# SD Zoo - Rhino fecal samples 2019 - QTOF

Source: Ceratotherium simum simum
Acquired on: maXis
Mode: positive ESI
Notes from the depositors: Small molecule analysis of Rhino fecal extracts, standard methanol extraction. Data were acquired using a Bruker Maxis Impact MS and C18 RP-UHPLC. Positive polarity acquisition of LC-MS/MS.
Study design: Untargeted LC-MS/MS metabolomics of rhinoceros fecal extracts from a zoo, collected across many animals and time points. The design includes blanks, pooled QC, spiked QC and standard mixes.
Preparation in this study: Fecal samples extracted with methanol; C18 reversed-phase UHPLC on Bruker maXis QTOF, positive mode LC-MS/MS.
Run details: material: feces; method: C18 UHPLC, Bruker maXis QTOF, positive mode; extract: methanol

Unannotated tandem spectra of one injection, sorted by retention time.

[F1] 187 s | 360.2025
strong (>30%): 128.071
medium (5-30%): 86.099 101.058 121.101 125.093 133.100 144.102 156.066 174.075 175.072 183.113 215.084 301.096 344.176 358.231
weak (<5%): 129.103 138.056 141.103 147.041 231.064 300.093 314.196

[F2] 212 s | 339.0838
strong (>30%): 136.075 164.070
medium (5-30%): 93.068 123.045 124.076 135.080 137.056 162.092 165.075 175.028 182.081 183.065 185.111 191.105 209.075 210.082 223.101 251.123 279.118 304.194 323.183 339.086

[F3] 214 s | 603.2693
strong (>30%): 245.070 263.080 415.164
medium (5-30%): 227.059 264.083 416.168 433.175
weak (<5%): 246.073 281.091 417.167

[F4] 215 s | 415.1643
strong (>30%): 227.059 245.070 263.080
medium (5-30%): 209.048 246.072 264.083 281.092
weak (<5%): 153.022 171.033 189.046 209.078 223.096 228.063 265.084 415.163

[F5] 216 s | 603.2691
strong (>30%): 245.070 263.079 415.164
medium (5-30%): 227.060 416.169 417.166
weak (<5%): 246.071 264.085 267.074 267.129 281.089 315.128 327.123 329.154 419.162 433.175 434.179

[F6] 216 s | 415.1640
strong (>30%): 227.058 245.070 263.080
medium (5-30%): 209.047 209.077 228.062 246.073 264.080 281.095
weak (<5%): 105.071 137.098 153.021 171.035 179.108 183.079 189.042 215.057 233.070 255.123 413.228 413.252 415.167

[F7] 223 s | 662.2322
strong (>30%): 295.097
medium (5-30%): 267.102 296.100 313.107
weak (<5%): 249.091 253.088 268.106 285.113 297.103 314.111

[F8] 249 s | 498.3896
strong (>30%): 498.389
medium (5-30%): 95.048 114.091 123.046 193.083 199.181 209.079 237.108 269.130 283.115 367.171 367.294 439.352
weak (<5%): 140.146 147.078 175.025 181.078 251.089 257.128 401.201 480.382

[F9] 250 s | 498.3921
strong (>30%): 498.391
medium (5-30%): 114.090 199.181 439.353
weak (<5%): 86.097 109.103 123.043 133.064 157.097 181.087 216.207 249.108 253.142 255.106 283.106 292.208 295.147 309.141 367.296 385.306 495.267

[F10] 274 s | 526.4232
strong (>30%): 331.081 526.422
medium (5-30%): 114.092 199.179 209.078 332.091 524.406
weak (<5%): 86.097 121.064 130.087 181.086 200.182 255.087 270.036 281.127 315.046 465.232 467.393 468.390 523.287 523.340 524.340

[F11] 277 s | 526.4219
strong (>30%): 526.422
medium (5-30%): 114.091 199.180 331.082 332.085 467.384
weak (<5%): 123.042 181.088 193.120 200.182 209.079 223.093 253.106 265.117 281.132 315.050 316.065 325.167 357.170 413.332 468.394 524.405

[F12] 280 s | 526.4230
strong (>30%): 331.080 526.419
medium (5-30%): 109.103 114.091 123.042 155.109 165.051 197.079 199.181 209.079 235.131 239.090 267.119 286.048 295.148 297.101 315.052 332.090 337.169 467.388 469.388 510.428

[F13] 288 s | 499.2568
strong (>30%): 269.105 287.116 305.127
medium (5-30%): 121.063 123.043 137.055 181.084 197.079 237.112 251.092 267.119 288.122 306.132 323.138 386.268 404.281 499.258
weak (<5%): 159.116 231.092 239.131 251.126 295.158

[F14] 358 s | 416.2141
strong (>30%): 119.085
medium (5-30%): 107.086 120.090 133.065 135.081 357.150
weak (<5%): 103.053 111.081 123.080 124.082 135.117 137.059 157.101 159.118 183.064 185.133 213.165 255.113 313.207 377.165 395.177 399.314

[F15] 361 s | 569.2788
strong (>30%): 569.277
medium (5-30%): 123.041 137.059 209.074 509.255 567.262 567.328
weak (<5%): 163.073 179.068 183.065 195.099 221.076 251.093 251.126 253.102 323.144 381.188 510.258 538.254 539.264 541.281 567.373

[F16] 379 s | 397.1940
strong (>30%): 95.085 121.100 123.040 123.083 123.119 133.100 135.115 164.080 165.087 187.147 207.099 209.076 219.137 237.108 251.133 267.122 309.131

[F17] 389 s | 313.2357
strong (>30%): 313.234
medium (5-30%): 93.070 95.086 97.069 109.102 123.040 123.081 125.095 149.132 157.014 159.116 181.084 182.083 185.026

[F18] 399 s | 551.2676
strong (>30%): 551.267
medium (5-30%): 123.040 137.055 549.355
weak (<5%): 125.060 143.085 147.117 165.056 165.091 179.070 193.084 223.093 237.107 249.110 251.123 255.126 279.152 307.158 325.126

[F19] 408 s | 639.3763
strong (>30%): 639.374
medium (5-30%): 89.059 121.065 123.043 125.097 133.087 177.113 181.085 193.086 193.122 197.077 209.077 211.094 235.131 237.110 295.152 341.163 451.231 595.352 636.438 637.372 637.448

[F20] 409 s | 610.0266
strong (>30%): 610.023
medium (5-30%): 89.060 121.063 123.042 133.084 137.057 139.007 177.112 407.206 573.341 608.013 608.356
weak (<5%): 135.083 193.123 209.077 221.075 247.201 283.112 309.132 309.168 525.289 580.670

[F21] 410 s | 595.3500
strong (>30%): 595.348
medium (5-30%): 89.062 123.079 133.085 177.113 181.082 247.206 291.230 451.230 495.257 593.347 593.676
weak (<5%): 102.067 121.065 123.044 124.081 251.121 267.120 295.153 363.184 565.998 593.274

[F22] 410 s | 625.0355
strong (>30%): 622.030
medium (5-30%): 477.988 540.008 623.033 625.034
weak (<5%): 393.968 413.979 455.989 475.996 558.014

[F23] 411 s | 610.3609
strong (>30%): 610.357
medium (5-30%): 133.087 144.078 177.114 179.070 181.086 247.206 495.252 551.264 581.003 608.353 608.689
weak (<5%): 89.061 109.063 137.059 251.087 253.107 291.223 309.177 451.234 539.267 608.021

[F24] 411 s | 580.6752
strong (>30%): 580.672
medium (5-30%): 89.059 133.086 177.112 539.270 578.667 578.998
weak (<5%): 121.063 123.040 124.082 144.074 165.095 188.101 197.080 207.100 209.076 247.207 337.164 363.173 407.205 451.224 551.313

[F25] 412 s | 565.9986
strong (>30%): 565.998
medium (5-30%): 121.065 123.081 133.086 144.076 165.090 189.043 209.076 247.212 251.130 255.121 407.200 451.231 493.264 495.258 549.325 563.992 564.327
weak (<5%): 177.113 207.056 251.079 267.119

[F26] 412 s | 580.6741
strong (>30%): 580.671
medium (5-30%): 89.060 121.065 133.084 165.089 177.117 211.093 407.204 451.231 539.266 578.673 578.995
weak (<5%): 123.041 124.080 181.081 247.201 251.088 281.137 295.153 321.129 323.148 566.247

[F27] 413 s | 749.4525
strong (>30%): 749.447
medium (5-30%): 133.086
weak (<5%): 89.060 121.064 123.043 124.079 137.057 144.078 165.089 166.089 177.111 247.205 291.232 369.192 407.203 427.225 451.231 495.263 683.922 705.427 713.406 747.450

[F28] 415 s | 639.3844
strong (>30%): 639.382
weak (<5%): 89.060 121.065 123.041 124.081 133.086 137.057 165.091 177.088 177.113 181.084 209.078 247.210 291.234 295.110 341.154 343.172 367.206 407.202 451.227 636.377 637.385

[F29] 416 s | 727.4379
strong (>30%): 727.437
weak (<5%): 89.058 121.065 123.041 133.086 137.057 147.117 155.065 165.092 177.110 181.085 193.085 195.098 209.079 239.088 247.206 253.103 267.121 291.232 367.137 724.417 725.415

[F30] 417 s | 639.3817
strong (>30%): 639.384
medium (5-30%): 339.221 357.232 375.239
weak (<5%): 121.062 123.040 133.085 137.057 197.078 209.077 211.093 223.094 251.137 255.125 265.106 279.120 321.209 341.157 341.205 353.193 636.399 637.378

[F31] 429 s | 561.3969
strong (>30%): 561.398
weak (<5%): 113.058 123.043 123.077 181.085 183.064 193.085 195.096 197.073 209.078 233.111 237.116 265.106 267.119 283.117 313.158 321.240 329.156 373.230 501.323 559.316 559.355

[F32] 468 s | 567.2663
strong (>30%): 523.274 567.262
medium (5-30%): 123.043 495.277 510.227 524.246 525.250 539.266 540.274 549.251 565.255 565.279
weak (<5%): 197.077 223.093 235.134 253.107 255.120 267.116 323.140 477.271 538.256 541.279

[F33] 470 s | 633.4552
strong (>30%): 633.456
medium (5-30%): 123.039 329.155 353.234 631.446
weak (<5%): 123.081 179.067 181.083 193.084 195.100 197.078 211.092 223.096 253.102 253.141 255.121 293.132 295.150 313.163 323.154 385.181 631.326

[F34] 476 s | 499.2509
strong (>30%): 181.084 237.112 496.279 497.279
medium (5-30%): 123.042 137.057 139.075 154.086 183.061 195.098 197.075 209.079 221.113 223.096 239.089 251.123 253.103 295.154 307.154 311.143 369.189 437.263

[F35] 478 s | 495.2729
strong (>30%): 495.278
medium (5-30%): 109.103 121.061 123.043 123.081 137.059 193.086 197.077 207.099 209.082 211.093 223.092 237.110 249.109 251.125 295.151 351.175 436.257 437.272 441.218 493.243 493.325

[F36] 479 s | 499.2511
strong (>30%): 123.043 181.084 237.110 255.120 295.150 496.283 497.276
medium (5-30%): 123.080 163.073 179.071 179.108 193.080 195.098 209.082 211.095 223.096 235.131 251.130 309.167 441.213 497.230 499.250

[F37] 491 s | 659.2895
strong (>30%): 659.287
medium (5-30%): 123.043 137.057 181.085 195.100 209.076 211.096 251.125 253.106 281.139 293.138 323.145 329.156 341.157 355.173 656.426 657.438
weak (<5%): 237.111 265.110 295.154 327.178 657.352

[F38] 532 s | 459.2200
strong (>30%): 121.064 123.042 137.057 181.083 183.063 197.080 255.120 269.137
medium (5-30%): 124.046 138.062 179.067 193.082 195.098 211.095 223.094 237.108 251.126 253.105 253.139 267.120 329.158 457.243

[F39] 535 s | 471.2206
strong (>30%): 123.043 137.059 181.082 209.078 223.094
medium (5-30%): 121.060 165.052 193.087 195.097 197.078 207.098 237.113 251.123 255.119 267.122 281.135 283.118 295.157 309.129 339.144 341.155 469.239

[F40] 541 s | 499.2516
strong (>30%): 123.042 137.058 181.083 209.080 237.111 253.105 255.121 295.152
medium (5-30%): 121.064 163.073 179.070 183.062 193.083 195.100 197.080 223.096 251.126 267.120 293.134 307.152 497.271 499.256

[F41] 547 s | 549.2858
strong (>30%): 549.286
medium (5-30%): 109.102 123.042 133.101 137.058 157.099 179.068 181.082 183.120 195.100 197.081 221.116 237.108 435.215 435.255 437.275 447.216 449.239 521.288 523.303 547.373 547.441

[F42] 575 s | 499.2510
strong (>30%): 123.042 137.057 181.085 195.099 197.079 221.115 237.107 255.120 295.150 309.168 497.269
medium (5-30%): 163.074 165.053 177.086 179.068 183.063 193.083 209.077 223.093 235.131 251.124 267.119

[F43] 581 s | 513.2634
strong (>30%): 123.042 137.059 181.085 195.099 197.078 209.077 237.110 251.126 255.120 267.119
medium (5-30%): 164.079 165.052 179.068 183.064 193.082 223.094 235.130 239.090 253.140 309.168 325.160 511.239

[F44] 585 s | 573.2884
strong (>30%): 121.063 123.042 137.058 181.084 195.098 197.079 237.109 255.120 311.146 329.157
medium (5-30%): 179.107 183.061 223.095 251.125 253.104 253.140 267.121 313.161 383.204 571.275 571.469 573.292

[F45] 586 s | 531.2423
strong (>30%): 123.042 137.058 181.082 195.099 197.077 209.077 255.120
medium (5-30%): 121.062 165.053 183.063 193.084 211.096 223.095 237.112 251.128 267.118 269.136 271.115 295.113 339.181 529.377 529.420

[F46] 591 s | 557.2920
strong (>30%): 123.041 137.058 179.067 181.083 195.098 197.079 209.078 223.094 237.108 255.120 311.145 313.163
medium (5-30%): 163.073 179.103 183.061 193.083 211.092 251.125 253.105 295.113 309.165 329.157

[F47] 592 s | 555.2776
strong (>30%): 123.042 181.085 197.078 223.093 237.109 311.147 553.298 555.282
medium (5-30%): 121.064 137.056 179.070 179.106 193.084 195.099 209.078 235.131 251.126 255.122 267.120 293.173 295.151 309.167

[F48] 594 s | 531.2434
strong (>30%): 123.041 137.058 181.084 197.078 255.120 529.458
medium (5-30%): 164.081 165.053 179.065 193.085 195.100 209.079 211.095 237.108 239.090 251.125 267.122 269.138 271.112 329.161 343.176 529.265

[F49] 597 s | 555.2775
strong (>30%): 123.041 137.059 179.068 181.082 195.099 197.078 209.077 223.094 237.109 251.124 262.253 295.150 311.146
medium (5-30%): 165.051 179.105 235.134 255.120 263.254 280.264 325.163 553.265 553.302

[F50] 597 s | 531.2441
strong (>30%): 123.042 137.058 181.084 197.079 209.078 211.094 255.120 529.458
medium (5-30%): 138.063 179.105 183.062 193.082 195.099 223.096 237.109 239.090 239.125 267.119 271.115 329.161 343.173 529.261

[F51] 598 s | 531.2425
strong (>30%): 123.041 137.057 181.082 197.078 209.080 211.093 223.094 255.121 529.420 529.461
medium (5-30%): 121.062 139.076 179.067 195.099 237.111 238.253 267.121 269.135 271.116 283.115 325.159 403.196

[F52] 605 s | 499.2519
strong (>30%): 123.042 179.067 179.105 181.082 193.084 195.098 197.080 223.094 237.109 251.124 255.120 295.151 309.167 497.270 499.248
medium (5-30%): 124.046 165.052 183.062 211.095 221.116 235.130 253.139

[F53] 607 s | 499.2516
strong (>30%): 121.062 123.042 137.057 179.067 179.105 181.083 193.083 195.099 197.078 209.078 223.093 235.128 237.110 251.127 255.121 309.168
medium (5-30%): 177.088 183.062 253.106 295.153 369.185 497.278

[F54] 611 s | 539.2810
strong (>30%): 123.042 181.084 193.084 195.099 209.080 223.095 235.129 293.133 295.153
medium (5-30%): 123.079 137.057 197.077 235.096 237.108 251.125 252.267 281.139 295.117 524.503 537.270 537.297 539.282

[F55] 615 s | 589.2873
strong (>30%): 123.043 137.057 181.084 183.062 195.099 197.078 209.078 255.120 329.158 587.493
medium (5-30%): 179.068 193.081 211.093 223.092 237.109 253.103 271.114 311.147 313.163 325.163 587.304 587.425

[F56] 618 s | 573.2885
strong (>30%): 121.064 123.042 137.058 181.083 195.099 197.077 211.093 237.108 255.121 311.145 329.158 571.428 571.503
medium (5-30%): 165.050 179.104 193.082 221.113 223.095 253.142 295.153 309.168 571.315

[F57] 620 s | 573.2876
strong (>30%): 123.040 137.058 181.083 195.099 197.079 237.110 255.120 295.152 311.147 329.160 571.429 571.504
medium (5-30%): 177.088 209.079 211.093 223.095 251.127 267.119 269.135 283.117 309.166 325.161

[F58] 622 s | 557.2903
strong (>30%): 123.042 179.068 179.101 181.083 193.084 195.100 197.079 209.077 211.095 223.092 235.129 237.108 253.140 255.120 295.152 311.146 312.252 313.160 555.317 557.295
medium (5-30%): 309.165 538.519

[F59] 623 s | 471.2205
strong (>30%): 123.041 181.082 197.077 209.077 223.094 255.120 267.119 281.135 469.240
medium (5-30%): 137.058 138.065 163.073 165.051 193.084 195.098 221.118 237.110 239.090 251.092 251.124 283.117 311.147

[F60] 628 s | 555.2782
strong (>30%): 123.041 181.083 193.082 195.098 197.080 209.077 235.131 237.111 251.124 267.121 295.151 553.289 555.277
medium (5-30%): 137.056 221.117 223.094 255.121 295.118 307.149 309.172 311.145 313.162

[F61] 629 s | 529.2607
strong (>30%): 123.042 137.057 179.070 181.084 195.099 197.078 209.078 237.110 251.126 255.120 267.120 284.296 508.509 509.510
medium (5-30%): 165.054 183.062 193.083 211.094 223.093 266.286 295.153 325.166

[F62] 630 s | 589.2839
strong (>30%): 123.042 137.057 181.084 183.062 195.099 197.079 237.109 255.120 271.117 311.145 329.157 587.300 587.500 587.547
medium (5-30%): 193.084 209.080 211.092 313.164 325.163 341.158 587.469 589.292

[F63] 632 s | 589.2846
strong (>30%): 123.041 137.057 181.083 195.097 197.079 209.081 211.095 237.110 255.120 311.145 313.163 329.155
medium (5-30%): 179.067 239.090 249.109 267.122 269.134 283.116 587.302 587.445 587.497 587.551
